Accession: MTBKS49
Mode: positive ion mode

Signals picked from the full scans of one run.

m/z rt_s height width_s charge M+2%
607.294 954 6.7e1 6 - -
721.429 954 6.3e1 6 - -
703.424 954 4.4e1 6 - -
822.545 954 1.4e2 8 - -
832.499 954 6.4e1 5 - -
758.567 954 5.8e1 12 - -
674.443 954 4.7e1 7 - -
707.425 955 1.4e2 3 - -
723.363 955 9.3e1 7 - -
741.405 955 9.1e1 5 - -
748.459 955 6.4e1 6 - -
573.491 955 6.4e1 10 - -
655.280 955 5.0e1 9 - -
572.469 955 4.4e1 7 - -
834.559 955 4.1e1 3 - -
654.280 955 4.0e1 7 - -
669.259 955 1.6e2 5 1 -
636.262 955 9.7e1 5 - -
653.269 955 9.2e1 5 1 -
531.387 955 5.9e1 9 - -
671.280 955 5.7e1 14 - -
603.441 955 5.1e1 4 - -
837.607 955 5.0e1 5 - -
736.456 955 4.4e1 6 - -
585.435 956 1.0e2 11 1 -
653.262 956 9.5e1 4 - -
730.484 956 8.3e1 12 - -
821.465 956 7.3e1 4 - -
593.462 956 5.8e1 6 - -
690.462 956 5.3e1 19 - -
489.349 956 5.3e1 6 - -
748.443 956 4.6e1 5 - -
648.412 956 4.1e1 10 - -
734.422 956 3.9e1 6 - -
567.410 956 8.5e1 5 - -
821.477 956 7.0e1 5 - -
836.588 956 6.9e1 5 1 -
505.355 956 6.5e1 5 - -
737.484 956 6.5e1 2 - -
614.482 956 5.8e1 6 - -
